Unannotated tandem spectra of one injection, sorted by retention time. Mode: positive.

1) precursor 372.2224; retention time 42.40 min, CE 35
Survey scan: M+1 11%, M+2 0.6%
    310.057 / 65
    356.010 / 999

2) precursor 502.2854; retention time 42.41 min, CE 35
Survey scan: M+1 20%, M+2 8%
    323.106 / 999

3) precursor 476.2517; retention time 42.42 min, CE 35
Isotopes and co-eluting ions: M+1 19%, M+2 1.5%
    380.977 / 46
    423.034 / 999
    440.238 / 69
    441.007 / 161
    459.196 / 37

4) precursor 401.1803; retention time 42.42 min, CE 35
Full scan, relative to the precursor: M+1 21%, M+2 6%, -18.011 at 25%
    147.022 / 169
    163.086 / 40
    167.008 / 64
    191.119 / 96
    217.077 / 57
    228.817 / 35
    231.290 / 31
    235.102 / 74
    241.247 / 32
    252.975 / 97
    261.226 / 46
    308.925 / 213
    331.329 / 59
    333.108 / 33
    351.123 / 45
    355.149 / 616
    356.216 / 227
    357.241 / 40
    365.212 / 94
    369.416 / 151
    371.156 / 31
    373.038 / 40
    383.305 / 999

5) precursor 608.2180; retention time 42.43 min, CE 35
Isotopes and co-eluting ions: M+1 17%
    181.004 / 187
    189.030 / 38
    193.117 / 43
    205.100 / 709
    221.103 / 85
    231.056 / 97
    247.040 / 679
    248.950 / 39
    271.187 / 224
    289.101 / 518
    307.083 / 69
    369.178 / 297
    370.171 / 64
    374.996 / 148
    377.323 / 100
    392.936 / 999
    410.409 / 82
    411.119 / 116
    423.329 / 37
    428.702 / 631
    441.311 / 192
    442.317 / 49
    443.376 / 99
    444.420 / 55
    446.253 / 51
    526.982 / 31
    589.311 / 339
    590.483 / 157

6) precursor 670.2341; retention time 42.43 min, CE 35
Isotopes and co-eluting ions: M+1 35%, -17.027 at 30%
    200.179 / 68
    212.163 / 71
    290.083 / 79
    310.212 / 79
    433.265 / 71
    439.677 / 113
    441.044 / 110
    493.498 / 134
    494.306 / 224
    499.377 / 82
    508.339 / 80
    530.361 / 113
    536.891 / 220
    538.145 / 193
    538.795 / 82
    548.431 / 138
    564.334 / 81
    603.888 / 80
    616.216 / 999
    617.070 / 153
    629.769 / 131
    633.532 / 114
    634.278 / 82
    637.416 / 117
    638.432 / 245
    651.585 / 692
    652.418 / 621
    660.824 / 101

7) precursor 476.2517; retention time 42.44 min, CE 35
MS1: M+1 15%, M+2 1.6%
    380.980 / 41
    422.959 / 999
    440.830 / 198

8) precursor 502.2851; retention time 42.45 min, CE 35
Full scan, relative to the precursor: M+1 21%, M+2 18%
    177.144 / 30
    323.162 / 999

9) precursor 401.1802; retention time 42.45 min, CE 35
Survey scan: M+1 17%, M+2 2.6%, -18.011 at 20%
    152.922 / 41
    190.810 / 31
    219.016 / 47
    253.093 / 113
    279.147 / 35
    309.037 / 106
    310.033 / 55
    323.208 / 39
    330.250 / 47
    342.172 / 36
    347.192 / 35
    351.383 / 99
    355.134 / 364
    356.215 / 148
    357.388 / 36
    365.139 / 144
    369.222 / 130
    371.184 / 33
    373.151 / 95
    383.120 / 999

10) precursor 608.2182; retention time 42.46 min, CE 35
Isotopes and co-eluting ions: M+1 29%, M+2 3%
    180.957 / 147
    188.971 / 54
    205.102 / 658
    221.186 / 38
    231.026 / 125
    247.057 / 636
    248.873 / 31
    271.124 / 139
    289.149 / 538
    297.176 / 33
    307.038 / 68
    357.172 / 54
    369.187 / 346
    370.191 / 139
    375.241 / 151
    377.412 / 65
    392.926 / 999
    411.000 / 171
    428.815 / 516
    441.273 / 214
    442.126 / 87
    443.301 / 43
    444.791 / 58
    446.078 / 51
    589.370 / 285
    590.393 / 227
    598.689 / 41

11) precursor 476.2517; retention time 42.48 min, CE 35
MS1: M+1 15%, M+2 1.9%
    381.003 / 39
    422.486 / 267
    423.112 / 999
    440.762 / 263

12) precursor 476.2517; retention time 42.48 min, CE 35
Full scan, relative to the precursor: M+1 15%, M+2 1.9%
    423.319 / 244
    423.980 / 999
    441.205 / 81
    441.876 / 223

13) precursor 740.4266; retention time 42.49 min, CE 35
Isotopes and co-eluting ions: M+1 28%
    517.144 / 31
    561.144 / 999

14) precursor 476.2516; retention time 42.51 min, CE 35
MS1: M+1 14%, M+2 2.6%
    381.967 / 34
    423.271 / 268
    424.003 / 999
    441.081 / 56
    441.801 / 259

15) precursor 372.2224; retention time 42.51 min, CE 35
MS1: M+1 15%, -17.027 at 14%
    235.032 / 30
    309.062 / 67
    355.124 / 999

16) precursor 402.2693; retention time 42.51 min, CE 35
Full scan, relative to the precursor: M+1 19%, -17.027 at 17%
    385.306 / 999

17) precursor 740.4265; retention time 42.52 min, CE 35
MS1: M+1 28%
    473.293 / 30
    561.117 / 999

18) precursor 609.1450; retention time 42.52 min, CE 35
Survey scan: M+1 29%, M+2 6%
    271.063 / 999
    433.148 / 58

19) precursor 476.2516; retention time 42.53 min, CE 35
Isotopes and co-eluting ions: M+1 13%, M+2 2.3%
    381.898 / 39
    423.453 / 282
    424.118 / 999
    440.989 / 72
    441.937 / 283

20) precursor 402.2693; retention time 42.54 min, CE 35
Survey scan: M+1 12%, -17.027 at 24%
    385.223 / 999

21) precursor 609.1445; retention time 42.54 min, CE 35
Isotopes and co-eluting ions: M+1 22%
    271.056 / 999
    433.028 / 60

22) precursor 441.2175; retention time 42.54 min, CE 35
    146.972 / 137
    205.016 / 999
    219.065 / 88
    277.211 / 130
    294.183 / 35
    295.225 / 461
    423.178 / 377

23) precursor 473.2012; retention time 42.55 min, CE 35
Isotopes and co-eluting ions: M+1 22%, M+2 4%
    148.975 / 53
    170.885 / 107
    177.201 / 44
    191.025 / 47
    205.113 / 97
    207.225 / 53
    235.133 / 532
    266.983 / 63
    270.835 / 43
    279.140 / 67
    289.288 / 50
    303.083 / 64
    309.204 / 44
    311.266 / 139
    325.069 / 113
    327.383 / 156
    341.091 / 69
    351.356 / 44
    367.159 / 49
    385.165 / 57
    415.351 / 76
    419.388 / 53
    429.298 / 363
    437.213 / 352
    440.771 / 87
    448.456 / 75
    454.785 / 243
    455.400 / 999

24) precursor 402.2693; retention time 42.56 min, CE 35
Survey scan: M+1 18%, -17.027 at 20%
    385.149 / 999

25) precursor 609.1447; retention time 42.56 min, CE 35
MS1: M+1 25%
    271.056 / 999
    433.094 / 59

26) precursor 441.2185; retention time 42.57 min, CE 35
    146.941 / 148
    205.084 / 999
    219.050 / 98
    277.163 / 155
    295.246 / 482
    321.234 / 34
    423.216 / 379

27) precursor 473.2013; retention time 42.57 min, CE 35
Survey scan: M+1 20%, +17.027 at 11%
    157.099 / 39
    176.985 / 109
    205.058 / 216
    224.906 / 180
    235.130 / 504
    267.055 / 67
    269.167 / 41
    277.128 / 45
    299.209 / 44
    311.243 / 124
    325.226 / 72
    327.343 / 48
    332.984 / 37
    335.368 / 62
    339.010 / 31
    357.107 / 60
    367.273 / 34
    387.295 / 75
    400.065 / 40
    401.430 / 64
    413.250 / 60
    415.364 / 125
    429.204 / 135
    437.365 / 231
    446.419 / 48
    455.280 / 999
    458.171 / 45
    458.837 / 36

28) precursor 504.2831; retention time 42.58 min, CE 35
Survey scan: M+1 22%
    147.024 / 37
    205.010 / 38
    248.995 / 35
    293.054 / 59
    335.095 / 42
    380.944 / 91
    394.988 / 60
    422.952 / 999
    486.211 / 48
    487.309 / 54

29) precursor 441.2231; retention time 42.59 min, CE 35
    147.037 / 145
    205.067 / 999
    219.229 / 76
    277.131 / 146
    294.196 / 33
    295.308 / 438
    321.191 / 32
    423.280 / 321

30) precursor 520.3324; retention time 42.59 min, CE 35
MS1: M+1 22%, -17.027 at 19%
    429.182 / 163
    503.141 / 999

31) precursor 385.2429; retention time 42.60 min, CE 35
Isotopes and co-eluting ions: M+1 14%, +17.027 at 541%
    132.987 / 819
    147.034 / 999
    177.036 / 584
    190.876 / 296
    205.022 / 225
    209.115 / 137
    221.157 / 471
    223.140 / 825
    234.789 / 166
    253.180 / 120
    265.074 / 175
    278.939 / 123
    297.200 / 561
    309.062 / 186
    321.240 / 39
    322.953 / 42
    341.286 / 487
    352.961 / 58
    367.154 / 178
    370.324 / 45

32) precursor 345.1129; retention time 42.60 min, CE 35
    223.058 / 999
    255.004 / 116

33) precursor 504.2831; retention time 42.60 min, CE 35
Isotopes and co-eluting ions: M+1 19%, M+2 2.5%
    147.022 / 47
    203.098 / 32
    204.947 / 47
    248.996 / 46
    293.080 / 62
    335.131 / 46
    381.016 / 123
    395.133 / 67
    422.419 / 154
    423.108 / 999
    440.531 / 32
    486.201 / 52
    487.238 / 45

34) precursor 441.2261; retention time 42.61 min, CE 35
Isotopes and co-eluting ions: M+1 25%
    146.985 / 165
    205.022 / 999
    219.158 / 92
    277.266 / 153
    295.256 / 466
    321.280 / 39
    423.277 / 375

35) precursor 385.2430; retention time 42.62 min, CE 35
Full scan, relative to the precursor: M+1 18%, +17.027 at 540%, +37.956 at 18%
    133.057 / 840
    147.056 / 832
    175.049 / 39
    177.120 / 627
    179.156 / 41
    191.017 / 199
    205.056 / 205
    209.202 / 35
    220.891 / 213
    223.135 / 999
    235.080 / 63
    253.161 / 77
    265.111 / 151
    278.926 / 100
    297.236 / 489
    309.035 / 119
    341.195 / 305
    353.291 / 38
    367.397 / 36
    376.287 / 47

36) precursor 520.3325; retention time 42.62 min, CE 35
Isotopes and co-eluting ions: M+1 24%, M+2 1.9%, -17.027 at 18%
    429.224 / 153
    503.162 / 999

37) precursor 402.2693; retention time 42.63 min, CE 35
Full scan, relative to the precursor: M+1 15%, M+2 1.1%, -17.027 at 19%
    385.363 / 604
    386.167 / 999

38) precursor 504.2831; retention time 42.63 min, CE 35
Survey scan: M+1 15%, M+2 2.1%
    205.004 / 33
    249.020 / 37
    293.103 / 55
    334.951 / 41
    381.035 / 110
    395.123 / 55
    423.005 / 999
    440.936 / 42
    486.242 / 40
    487.227 / 31

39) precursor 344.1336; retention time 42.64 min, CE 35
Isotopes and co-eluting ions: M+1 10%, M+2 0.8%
    162.944 / 31
    165.010 / 250
    223.127 / 79
    326.771 / 999

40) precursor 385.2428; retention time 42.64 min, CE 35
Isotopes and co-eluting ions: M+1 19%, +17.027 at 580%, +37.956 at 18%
    132.914 / 744
    146.957 / 999
    162.977 / 42
    174.799 / 50
    177.042 / 481
    179.173 / 38
    191.003 / 170
    205.125 / 288
    209.123 / 70
    221.050 / 304
    223.158 / 978
    234.850 / 95
    253.168 / 75
    265.059 / 230
    278.746 / 80
    297.164 / 448
    309.166 / 110
    341.211 / 322
    353.055 / 42
    367.075 / 86

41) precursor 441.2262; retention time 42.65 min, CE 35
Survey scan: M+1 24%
    147.020 / 161
    205.059 / 999
    219.063 / 79
    277.098 / 134
    295.150 / 471
    321.253 / 30
    423.279 / 347

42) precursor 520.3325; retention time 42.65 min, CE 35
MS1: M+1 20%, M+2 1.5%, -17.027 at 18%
    429.234 / 155
    503.210 / 999

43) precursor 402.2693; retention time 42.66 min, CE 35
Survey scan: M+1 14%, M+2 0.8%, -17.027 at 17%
    385.146 / 518
    386.288 / 999

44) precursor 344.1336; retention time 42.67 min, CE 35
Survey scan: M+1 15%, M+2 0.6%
    162.944 / 40
    165.008 / 276
    223.117 / 94
    326.697 / 999

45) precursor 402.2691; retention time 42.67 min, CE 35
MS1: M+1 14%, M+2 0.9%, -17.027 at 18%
    385.204 / 741
    386.158 / 999

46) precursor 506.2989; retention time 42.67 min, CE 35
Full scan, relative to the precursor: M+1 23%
    190.942 / 38
    411.034 / 57
    425.012 / 33
    452.999 / 999

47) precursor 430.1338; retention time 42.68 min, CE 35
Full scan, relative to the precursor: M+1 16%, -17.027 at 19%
    146.967 / 98
    249.092 / 68
    264.983 / 95
    296.955 / 44
    309.222 / 42
    359.218 / 39
    382.979 / 44
    385.210 / 999
    393.457 / 106
    411.375 / 284
    413.314 / 68

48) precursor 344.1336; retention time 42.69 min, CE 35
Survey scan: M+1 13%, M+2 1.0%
    165.051 / 179
    223.037 / 106
    325.743 / 195
    326.741 / 999

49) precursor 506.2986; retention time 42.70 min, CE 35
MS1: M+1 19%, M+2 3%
    190.974 / 33
    235.034 / 36
    410.978 / 61
    453.047 / 999

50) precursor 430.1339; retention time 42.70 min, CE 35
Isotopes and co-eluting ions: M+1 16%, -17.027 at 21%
    133.153 / 47
    147.147 / 59
    221.024 / 35
    265.722 / 43
    297.217 / 37
    320.794 / 39
    377.164 / 58
    385.151 / 999
    385.946 / 33
    393.123 / 37
    410.233 / 45
    411.458 / 48
    413.223 / 39

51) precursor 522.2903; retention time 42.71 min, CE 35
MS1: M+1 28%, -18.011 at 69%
    430.401 / 83
    431.213 / 102
    504.310 / 244
    505.285 / 999

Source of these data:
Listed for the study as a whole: Petroselinum crispum, blank sample
Instrument: LTQ-FT (Thermo Fisher Scientific)
Run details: treatment: greenhouse grown, 15N labeled; cultivar: Paramount; tissue: shoot
Title: LC-MS analysis of parsley
